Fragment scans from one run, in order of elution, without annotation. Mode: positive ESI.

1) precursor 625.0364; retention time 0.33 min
m/z | Relative intensity
:--- | :---
331.954 | 14
393.971 | 31
413.976 | 20
415.972 | 17
455.989 | 24
475.993 | 27
477.989 | 51
540.006 | 121
541.009 | 18
558.017 | 41
622.028 | 1000
623.031 | 190

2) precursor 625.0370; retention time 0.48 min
m/z | Relative intensity
:--- | :---
331.953 | 12
393.972 | 24
413.977 | 17
415.973 | 13
455.988 | 25
475.993 | 27
477.990 | 45
540.006 | 125
541.011 | 16
558.018 | 38
622.029 | 1000
623.032 | 178

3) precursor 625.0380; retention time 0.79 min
m/z | Relative intensity
:--- | :---
331.954 | 15
351.958 | 11
393.970 | 26
413.977 | 17
415.973 | 19
455.988 | 24
475.994 | 30
477.990 | 49
540.006 | 121
541.009 | 18
558.016 | 40
622.029 | 1000
623.031 | 187

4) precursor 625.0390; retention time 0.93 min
m/z | Relative intensity
:--- | :---
331.953 | 17
351.961 | 10
393.970 | 25
413.978 | 19
415.974 | 16
455.987 | 21
475.994 | 27
477.990 | 50
540.006 | 127
541.010 | 16
558.017 | 34
622.029 | 1000
623.032 | 189

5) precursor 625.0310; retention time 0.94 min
m/z | Relative intensity
:--- | :---
331.954 | 15
351.957 | 11
393.972 | 28
413.978 | 16
415.973 | 19
455.988 | 24
475.993 | 23
477.989 | 50
540.007 | 125
541.010 | 17
558.018 | 40
622.029 | 1000
623.032 | 172

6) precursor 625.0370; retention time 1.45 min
m/z | Relative intensity
:--- | :---
289.943 | 11
331.954 | 16
351.959 | 11
393.969 | 28
413.977 | 18
415.972 | 16
455.989 | 20
475.993 | 23
477.989 | 54
540.006 | 127
541.007 | 16
558.016 | 46
622.028 | 1000
623.032 | 184

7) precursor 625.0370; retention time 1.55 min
m/z | Relative intensity
:--- | :---
331.953 | 16
351.962 | 10
393.969 | 27
413.978 | 18
415.970 | 14
455.988 | 26
475.994 | 26
477.989 | 39
540.005 | 125
541.007 | 17
558.017 | 39
622.029 | 1000
623.032 | 183

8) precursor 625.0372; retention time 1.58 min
m/z | Relative intensity
:--- | :---
331.954 | 13
351.959 | 12
393.969 | 23
413.978 | 18
415.972 | 18
455.985 | 24
475.994 | 26
477.988 | 43
540.005 | 115
541.006 | 17
558.015 | 39
622.029 | 1000
623.031 | 186

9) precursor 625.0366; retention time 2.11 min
m/z | Relative intensity
:--- | :---
289.943 | 10
331.955 | 14
351.960 | 12
393.970 | 28
413.976 | 17
415.972 | 18
455.987 | 23
475.993 | 28
477.988 | 45
540.006 | 122
541.009 | 16
558.018 | 42
622.029 | 1000
623.031 | 199

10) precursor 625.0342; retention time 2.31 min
m/z | Relative intensity
:--- | :---
331.953 | 17
351.959 | 11
393.971 | 27
413.978 | 18
415.971 | 17
455.988 | 20
475.993 | 22
477.991 | 43
540.006 | 118
541.009 | 18
558.017 | 36
622.029 | 1000
623.032 | 193

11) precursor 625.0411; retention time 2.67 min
m/z | Relative intensity
:--- | :---
331.953 | 15
351.961 | 10
393.971 | 29
413.977 | 16
415.973 | 16
455.989 | 22
475.996 | 30
477.991 | 47
540.007 | 121
541.008 | 16
558.017 | 39
622.029 | 1000
623.032 | 192

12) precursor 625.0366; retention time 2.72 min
m/z | Relative intensity
:--- | :---
331.953 | 16
351.961 | 12
393.970 | 28
413.976 | 17
415.972 | 14
455.986 | 21
475.993 | 23
477.989 | 46
540.006 | 123
541.008 | 18
558.016 | 35
622.029 | 1000
623.032 | 188

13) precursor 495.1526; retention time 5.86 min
m/z | Relative intensity
:--- | :---
193.083 | 61
437.193 | 1000
438.197 | 281
493.277 | 48

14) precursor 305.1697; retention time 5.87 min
m/z | Relative intensity
:--- | :---
132.069 | 35
163.030 | 110
164.040 | 1000
165.048 | 991
166.050 | 141
305.169 | 246

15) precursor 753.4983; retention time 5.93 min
m/z | Relative intensity
:--- | :---
265.103 | 34
343.169 | 33
437.194 | 448
438.197 | 95
453.164 | 57
753.501 | 1000

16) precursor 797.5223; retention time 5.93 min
m/z | Relative intensity
:--- | :---
383.164 | 73
437.196 | 582
438.197 | 159
439.203 | 44
797.522 | 1000

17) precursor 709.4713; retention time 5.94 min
m/z | Relative intensity
:--- | :---
219.099 | 39
237.106 | 44
437.195 | 241
438.198 | 115
709.473 | 1000

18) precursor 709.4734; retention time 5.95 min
m/z | Relative intensity
:--- | :---
123.041 | 33
295.158 | 32
349.174 | 31
437.191 | 169
438.207 | 57
709.472 | 1000

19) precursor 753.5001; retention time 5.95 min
m/z | Relative intensity
:--- | :---
95.084 | 43
437.194 | 390
438.197 | 91
753.494 | 1000

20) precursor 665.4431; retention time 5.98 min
m/z | Relative intensity
:--- | :---
391.598 | 25
437.196 | 71
665.445 | 1000

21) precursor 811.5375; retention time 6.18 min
m/z | Relative intensity
:--- | :---
235.132 | 33
811.541 | 1000

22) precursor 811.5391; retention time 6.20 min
m/z | Relative intensity
:--- | :---
137.057 | 40
251.127 | 32
811.537 | 1000

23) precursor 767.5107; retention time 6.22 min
m/z | Relative intensity
:--- | :---
767.512 | 1000

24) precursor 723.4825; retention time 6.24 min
m/z | Relative intensity
:--- | :---
237.109 | 38
723.487 | 1000

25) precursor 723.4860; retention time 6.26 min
m/z | Relative intensity
:--- | :---
723.485 | 1000

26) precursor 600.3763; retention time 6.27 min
m/z | Relative intensity
:--- | :---
97.066 | 61
101.096 | 51
177.108 | 70
295.122 | 57
600.376 | 1000

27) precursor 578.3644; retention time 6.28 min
m/z | Relative intensity
:--- | :---
577.391 | 248
578.365 | 1000

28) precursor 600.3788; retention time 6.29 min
m/z | Relative intensity
:--- | :---
89.064 | 40
123.040 | 95
197.080 | 39
257.102 | 48
311.145 | 40
600.377 | 1000

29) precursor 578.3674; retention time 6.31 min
m/z | Relative intensity
:--- | :---
89.062 | 91
123.042 | 84
251.123 | 49
338.125 | 38
578.364 | 1000

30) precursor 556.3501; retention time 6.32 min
m/z | Relative intensity
:--- | :---
139.002 | 43
157.016 | 41
169.085 | 43
193.081 | 41
553.332 | 52
556.350 | 1000

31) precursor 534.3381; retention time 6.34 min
m/z | Relative intensity
:--- | :---
89.061 | 45
205.082 | 52
275.162 | 56
534.339 | 1000

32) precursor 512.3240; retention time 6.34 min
m/z | Relative intensity
:--- | :---
89.059 | 69
97.064 | 62
123.042 | 86
151.109 | 51
177.088 | 55
237.112 | 51
309.166 | 52
509.323 | 59
512.322 | 1000

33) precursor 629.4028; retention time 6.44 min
m/z | Relative intensity
:--- | :---
97.066 | 53
133.086 | 62
136.923 | 45
159.138 | 50
209.114 | 45
237.113 | 52
369.187 | 45
629.395 | 1000

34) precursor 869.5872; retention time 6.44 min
m/z | Relative intensity
:--- | :---
869.580 | 1000

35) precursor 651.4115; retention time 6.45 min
m/z | Relative intensity
:--- | :---
89.063 | 36
133.087 | 44
207.103 | 48
293.139 | 48
651.409 | 1000

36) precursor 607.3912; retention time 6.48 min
m/z | Relative intensity
:--- | :---
89.061 | 46
137.057 | 43
604.866 | 26
605.403 | 37
607.385 | 1000

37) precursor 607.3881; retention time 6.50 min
m/z | Relative intensity
:--- | :---
123.078 | 26
133.086 | 31
159.139 | 27
163.074 | 29
199.096 | 26
237.111 | 26
607.384 | 1000

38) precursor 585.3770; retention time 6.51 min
m/z | Relative intensity
:--- | :---
89.060 | 27
133.085 | 57
177.119 | 27
225.040 | 24
237.110 | 25
585.372 | 1000

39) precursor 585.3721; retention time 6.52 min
m/z | Relative intensity
:--- | :---
89.062 | 33
123.040 | 25
133.090 | 31
209.077 | 27
237.108 | 29
558.020 | 25
582.862 | 28
585.372 | 1000

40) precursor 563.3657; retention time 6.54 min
m/z | Relative intensity
:--- | :---
89.059 | 40
133.088 | 32
181.084 | 34
205.082 | 34
247.203 | 34
295.117 | 29
560.342 | 28
563.359 | 1000

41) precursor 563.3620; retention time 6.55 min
m/z | Relative intensity
:--- | :---
89.059 | 87
159.141 | 34
169.086 | 29
261.105 | 23
563.357 | 1000

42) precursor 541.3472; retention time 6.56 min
m/z | Relative intensity
:--- | :---
123.042 | 62
179.104 | 51
197.085 | 53
353.181 | 39
541.345 | 1000

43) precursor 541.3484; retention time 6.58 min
m/z | Relative intensity
:--- | :---
89.059 | 56
133.086 | 32
137.099 | 35
193.090 | 34
197.079 | 38
213.115 | 41
293.171 | 44
295.043 | 30
311.147 | 31
349.191 | 38
538.834 | 42
539.317 | 35
541.346 | 1000

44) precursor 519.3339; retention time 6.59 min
m/z | Relative intensity
:--- | :---
101.061 | 51
101.098 | 54
133.087 | 54
291.122 | 47
311.118 | 49
516.319 | 43
519.333 | 1000

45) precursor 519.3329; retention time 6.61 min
m/z | Relative intensity
:--- | :---
157.017 | 65
193.079 | 56
519.334 | 1000

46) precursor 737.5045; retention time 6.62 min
m/z | Relative intensity
:--- | :---
351.215 | 42
737.503 | 1000

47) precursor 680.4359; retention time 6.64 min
m/z | Relative intensity
:--- | :---
63.946 | 31
89.062 | 52
133.084 | 93
237.117 | 32
351.181 | 39
409.157 | 37
680.433 | 1000

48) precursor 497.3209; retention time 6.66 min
m/z | Relative intensity
:--- | :---
123.041 | 130
179.101 | 66
181.081 | 57
193.051 | 49
195.103 | 64
237.110 | 93
494.310 | 62
497.318 | 1000

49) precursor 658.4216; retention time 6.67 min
m/z | Relative intensity
:--- | :---
80.949 | 31
89.061 | 42
133.089 | 29
139.005 | 32
159.134 | 30
179.112 | 36
655.409 | 39
658.421 | 1000

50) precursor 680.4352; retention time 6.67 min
m/z | Relative intensity
:--- | :---
89.062 | 65
193.126 | 46
197.077 | 41
680.434 | 1000

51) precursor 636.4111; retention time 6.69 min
m/z | Relative intensity
:--- | :---
101.095 | 29
103.075 | 32
133.088 | 69
164.926 | 29
209.086 | 42
297.164 | 30
453.258 | 33
587.380 | 31
633.382 | 53
636.407 | 1000

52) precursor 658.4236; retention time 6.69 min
m/z | Relative intensity
:--- | :---
89.062 | 31
137.056 | 33
295.160 | 35
658.416 | 1000

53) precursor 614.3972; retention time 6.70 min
m/z | Relative intensity
:--- | :---
80.950 | 37
89.060 | 38
123.042 | 60
197.076 | 38
237.114 | 55
265.104 | 44
295.149 | 34
614.391 | 1000

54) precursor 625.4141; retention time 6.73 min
m/z | Relative intensity
:--- | :---
331.955 | 15
351.958 | 14
393.973 | 23
413.975 | 20
415.971 | 15
455.988 | 27
457.984 | 11
475.992 | 36
477.989 | 50
540.006 | 131
541.007 | 23
558.019 | 48
622.028 | 1000
623.031 | 243

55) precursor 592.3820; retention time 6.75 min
m/z | Relative intensity
:--- | :---
133.086 | 57
159.137 | 28
181.085 | 33
211.101 | 32
497.321 | 36
592.379 | 1000

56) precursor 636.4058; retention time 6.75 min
m/z | Relative intensity
:--- | :---
195.101 | 38
371.149 | 38
393.190 | 43
421.244 | 48
636.406 | 1000

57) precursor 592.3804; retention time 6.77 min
m/z | Relative intensity
:--- | :---
89.061 | 41
133.086 | 52
147.104 | 23
321.165 | 25
589.370 | 25
592.381 | 1000

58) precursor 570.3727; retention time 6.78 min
m/z | Relative intensity
:--- | :---
87.046 | 48
89.059 | 49
103.079 | 27
123.042 | 46
133.088 | 27
211.094 | 26
251.124 | 30
568.670 | 28
570.364 | 1000

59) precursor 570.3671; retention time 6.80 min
m/z | Relative intensity
:--- | :---
89.057 | 28
123.042 | 41
133.081 | 28
181.083 | 31
197.079 | 38
295.149 | 36
427.133 | 29
570.366 | 1000

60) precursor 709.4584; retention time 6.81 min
m/z | Relative intensity
:--- | :---
89.060 | 65
195.104 | 38
211.092 | 38
308.758 | 38
709.453 | 1000

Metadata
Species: Ceratotherium simum simum
Acquired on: maXis
Preparation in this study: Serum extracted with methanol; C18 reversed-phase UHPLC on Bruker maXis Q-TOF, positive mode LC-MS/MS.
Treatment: undigested
Extract: methanol
Material: serum
Study: SD Zoo - Rhino serum - 2020
Accession: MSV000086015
